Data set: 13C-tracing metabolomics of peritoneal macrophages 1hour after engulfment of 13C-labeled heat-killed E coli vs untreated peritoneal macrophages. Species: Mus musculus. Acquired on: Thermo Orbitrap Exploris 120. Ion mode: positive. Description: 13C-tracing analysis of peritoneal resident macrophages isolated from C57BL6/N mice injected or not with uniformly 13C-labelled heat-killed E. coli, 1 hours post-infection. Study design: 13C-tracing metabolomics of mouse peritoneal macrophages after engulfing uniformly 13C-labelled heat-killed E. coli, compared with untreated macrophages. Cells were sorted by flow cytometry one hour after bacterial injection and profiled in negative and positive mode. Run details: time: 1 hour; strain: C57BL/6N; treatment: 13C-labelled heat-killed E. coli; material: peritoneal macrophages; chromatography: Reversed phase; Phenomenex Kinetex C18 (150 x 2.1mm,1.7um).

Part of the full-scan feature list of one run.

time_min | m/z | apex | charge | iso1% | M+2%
1.83 | 426.189 | 1.6e5 | - | - | -
1.83 | 200.000 | 1.4e5 | - | - | -
1.83 | 125.530 | 1.1e5 | - | - | -
1.83 | 329.919 | 7.2e4 | - | - | -
1.84 | 287.889 | 1.0e6 | - | - | -
1.84 | 155.994 | 5.3e5 | - | - | -
1.84 | 251.185 | 3.6e5 | - | - | -
1.84 | 217.180 | 2.9e5 | - | - | -
1.84 | 122.547 | 2.3e5 | - | - | -
1.84 | 107.020 | 1.6e5 | - | - | -
1.84 | 241.180 | 1.4e5 | - | - | -
1.84 | 223.180 | 1.4e5 | - | - | -
1.84 | 271.917 | 1.2e5 | - | - | -
1.84 | 419.264 | 9.8e4 | - | - | -
1.84 | 105.016 | 9.1e4 | - | - | -
1.84 | 286.892 | 8.3e4 | - | - | -
1.84 | 289.889 | 7.3e4 | - | - | -
1.84 | 327.919 | 7.3e4 | - | - | -
1.84 | 355.876 | 7.2e4 | - | - | -
1.84 | 259.894 | 7.0e4 | - | - | -
1.84 | 96.961 | 6.5e4 | - | - | -
1.84 | 273.167 | 5.0e5 | - | - | -
1.84 | 200.996 | 4.4e5 | - | - | -
1.84 | 385.347 | 8.0e4 | - | - | -
1.84 | 132.977 | 7.8e4 | - | - | -
1.84 | 67.996 | 7.7e4 | - | - | -
1.84 | 77.001 | 7.6e4 | - | - | -
1.84 | 259.190 | 7.6e4 | - | - | -
1.84 | 118.528 | 1.4e6 | - | - | -
1.84 | 112.528 | 1.6e5 | - | - | -
1.84 | 296.146 | 1.6e5 | 2 | 35 | -
1.84 | 214.123 | 1.4e5 | - | - | -
1.84 | 209.154 | 1.3e5 | - | - | -
1.84 | 323.146 | 6.8e4 | - | - | -
1.85 | 90.507 | 7.4e5 | - | - | -
1.85 | 496.340 | 5.2e5 | 1 | 23 | -
1.85 | 137.133 | 4.8e5 | - | - | -
1.85 | 284.058 | 4.2e5 | - | - | -
1.85 | 115.076 | 3.6e5 | - | - | -
1.85 | 285.894 | 1.5e5 | - | - | -
1.85 | 157.988 | 8.3e4 | - | - | -
1.85 | 125.096 | 8.2e4 | - | - | -
1.85 | 149.940 | 7.6e4 | - | - | -
1.85 | 131.904 | 6.5e4 | - | - | -
1.85 | 110.521 | 1.3e6 | - | - | -
1.85 | 180.990 | 7.3e5 | - | - | -
1.85 | 111.969 | 5.8e5 | - | - | -
1.85 | 109.524 | 2.9e5 | - | - | -
1.85 | 112.520 | 2.4e5 | - | - | -
1.85 | 178.991 | 2.4e5 | - | - | -
1.85 | 116.524 | 2.0e5 | - | - | -
1.85 | 213.983 | 1.0e5 | - | - | -
1.85 | 293.136 | 8.3e4 | - | - | -
1.85 | 128.107 | 8.2e4 | - | - | -
1.86 | 181.988 | 2.9e5 | - | - | -
1.86 | 441.246 | 2.8e5 | 1 | 22 | -
1.86 | 329.160 | 2.6e5 | - | - | -
1.86 | 196.017 | 2.0e5 | - | - | -
1.86 | 254.047 | 1.7e5 | - | - | -
1.86 | 269.136 | 1.7e5 | - | - | -
1.86 | 359.819 | 1.4e5 | - | - | -
1.86 | 334.186 | 1.3e5 | - | - | -
1.86 | 277.860 | 9.0e4 | - | - | -
1.86 | 271.115 | 8.4e4 | - | - | -
1.86 | 165.091 | 8.0e4 | - | - | -
1.86 | 330.916 | 7.8e4 | - | - | -
1.86 | 119.528 | 7.3e4 | - | - | -
1.86 | 97.969 | 6.4e4 | - | - | -
1.86 | 90.009 | 1.4e6 | - | - | -
1.86 | 328.915 | 6.7e5 | - | - | -
1.86 | 90.007 | 5.3e5 | - | - | -
1.86 | 339.141 | 3.9e5 | 1 | 23 | -
1.86 | 305.899 | 3.1e5 | - | - | -
1.86 | 153.993 | 1.9e5 | - | - | -
1.86 | 303.058 | 1.9e5 | - | - | -
1.86 | 98.016 | 1.4e5 | - | - | -
1.86 | 107.518 | 1.4e5 | - | - | -
1.86 | 119.029 | 1.3e5 | - | - | -
1.86 | 326.920 | 1.2e5 | - | - | -
1.86 | 267.157 | 7.7e4 | - | - | -
1.86 | 344.215 | 7.2e4 | - | - | -
1.86 | 223.131 | 6.8e4 | - | - | -
1.87 | 156.991 | 5.6e5 | - | - | -
1.87 | 186.981 | 4.3e5 | - | - | -
1.87 | 291.196 | 1.2e5 | - | - | -
1.87 | 239.111 | 1.1e5 | - | - | -
1.87 | 274.165 | 1.1e5 | - | - | -
1.87 | 337.162 | 1.0e5 | - | - | -
1.87 | 311.147 | 7.8e4 | - | - | -
1.87 | 94.546 | 7.4e4 | - | - | -
1.87 | 88.076 | 7.4e4 | - | - | -
1.87 | 157.086 | 7.3e4 | - | - | -
1.87 | 265.141 | 6.5e4 | - | - | -
1.87 | 88.509 | 1.3e6 | - | - | -
1.87 | 110.519 | 8.6e5 | - | - | -
1.87 | 152.995 | 6.2e5 | - | - | -
1.87 | 115.964 | 4.6e5 | - | - | -
1.87 | 239.161 | 2.2e5 | - | - | -
1.87 | 131.035 | 1.7e5 | - | - | -
1.87 | 187.133 | 1.4e5 | - | - | -
1.87 | 309.206 | 1.3e5 | - | - | -
1.87 | 95.044 | 1.1e5 | - | - | -
1.87 | 117.530 | 1.0e5 | - | - | -
1.87 | 229.141 | 9.6e4 | - | - | -
1.87 | 279.120 | 8.6e4 | - | - | -
1.87 | 188.201 | 8.5e4 | - | - | -
1.87 | 508.828 | 8.2e4 | - | - | -
1.87 | 123.081 | 7.8e4 | - | - | -
1.87 | 83.038 | 6.6e4 | - | - | -
1.88 | 246.243 | 9.6e5 | 1 | 17 | -
1.88 | 68.994 | 7.8e5 | - | - | -
1.88 | 199.169 | 5.8e5 | - | - | -
1.88 | 345.227 | 4.2e5 | 1 | 22 | -
1.88 | 183.986 | 2.6e5 | - | - | -
1.88 | 184.485 | 1.9e5 | - | - | -
1.88 | 399.146 | 1.3e5 | - | - | -
1.88 | 181.996 | 1.3e5 | - | - | -
1.88 | 171.102 | 7.6e4 | - | - | -
1.88 | 241.144 | 7.5e4 | - | - | -
1.88 | 283.189 | 7.3e4 | - | - | -
1.88 | 309.227 | 2.6e5 | - | - | -
1.88 | 158.986 | 2.4e5 | - | - | -
1.88 | 360.124 | 2.0e5 | - | - | -
1.88 | 140.996 | 1.3e5 | - | - | -
1.88 | 202.216 | 9.3e4 | - | - | -
1.88 | 89.011 | 8.8e4 | - | - | -
1.88 | 378.249 | 8.5e4 | - | - | -
1.88 | 174.957 | 7.6e4 | - | - | -
1.88 | 329.919 | 7.4e4 | - | - | -
1.88 | 235.133 | 6.7e4 | - | - | -
1.88 | 109.101 | 1.1e6 | - | - | -
1.88 | 310.162 | 1.1e6 | 2 | 41 | -
1.88 | 77.999 | 1.0e6 | - | - | -
1.88 | 111.522 | 8.4e5 | - | - | -
1.88 | 89.008 | 5.4e5 | - | - | -
1.88 | 127.112 | 5.3e5 | - | - | -
1.88 | 139.988 | 4.9e5 | - | - | -
1.88 | 163.133 | 4.8e5 | - | - | -
1.88 | 111.519 | 4.0e5 | - | - | -
1.88 | 331.209 | 2.7e5 | - | - | -
1.88 | 145.122 | 2.2e5 | - | - | -
1.88 | 211.133 | 1.2e5 | - | - | -
1.88 | 132.035 | 1.2e5 | - | - | -
1.88 | 251.125 | 8.6e4 | - | - | -
1.88 | 107.071 | 8.5e4 | - | - | -
1.88 | 155.987 | 8.3e4 | - | - | -
1.88 | 136.062 | 7.1e4 | - | - | -
1.88 | 129.543 | 7.0e4 | - | - | -
1.89 | 185.115 | 9.9e5 | 1 | 10 | -
1.89 | 138.995 | 2.2e5 | - | - | -
1.89 | 222.606 | 2.1e5 | - | - | -
1.89 | 289.649 | 1.4e5 | - | - | -
1.89 | 99.514 | 1.1e5 | - | - | -
1.89 | 291.617 | 1.0e5 | - | - | -
1.89 | 221.190 | 8.9e4 | - | - | -
1.89 | 202.016 | 8.8e4 | - | - | -
1.89 | 179.107 | 8.5e4 | - | - | -
1.89 | 142.991 | 6.5e4 | - | - | -
1.89 | 113.017 | 5.9e5 | - | - | -
1.89 | 263.058 | 1.1e5 | - | - | -
1.89 | 279.157 | 1.1e5 | - | - | -
1.89 | 624.296 | 8.9e4 | - | - | -
1.89 | 353.157 | 7.8e4 | - | - | -
1.90 | 156.991 | 5.3e5 | - | - | -
1.90 | 330.675 | 3.1e5 | - | - | -
1.90 | 349.199 | 1.5e5 | - | - | -
1.90 | 212.165 | 1.4e5 | - | - | -
1.90 | 207.159 | 1.3e5 | - | - | -
1.90 | 230.175 | 1.2e5 | - | - | -
1.90 | 311.162 | 9.5e4 | - | - | -
1.90 | 490.817 | 8.1e4 | - | - | -
1.90 | 452.277 | 6.4e4 | - | - | -
1.90 | 130.533 | 1.4e6 | - | - | -
1.90 | 349.259 | 2.1e5 | - | - | -
1.90 | 290.610 | 7.9e4 | - | - | -
1.90 | 195.102 | 7.3e4 | - | - | -
1.90 | 307.188 | 6.7e4 | - | - | -
1.91 | 367.209 | 4.3e5 | 1 | 17 | -
1.91 | 327.217 | 4.2e5 | 1 | 20 | -
1.91 | 416.374 | 1.4e5 | - | - | -
1.91 | 365.194 | 1.4e5 | - | - | -
1.91 | 311.133 | 1.2e5 | - | - | -
1.91 | 251.162 | 1.1e5 | - | - | -
1.91 | 331.248 | 1.1e5 | - | - | -
1.91 | 267.195 | 9.9e4 | - | - | -
1.91 | 185.983 | 9.8e4 | - | - | -
1.91 | 494.812 | 8.2e4 | - | - | -
1.91 | 193.122 | 8.0e4 | - | - | -
1.91 | 309.165 | 7.4e4 | - | - | -
1.91 | 390.285 | 6.6e4 | - | - | -
1.91 | 527.296 | 6.5e4 | - | - | -
1.91 | 268.063 | 5.2e5 | - | - | -
1.91 | 183.078 | 4.5e5 | - | - | -
1.91 | 269.211 | 2.1e5 | - | - | -
1.91 | 546.354 | 1.7e5 | 1 | 35 | -
1.91 | 129.536 | 1.4e5 | - | - | -
1.91 | 411.304 | 1.2e5 | - | - | -
1.91 | 331.177 | 1.2e5 | - | - | -
1.91 | 120.026 | 1.0e5 | - | - | -
1.91 | 105.520 | 8.2e4 | - | - | -
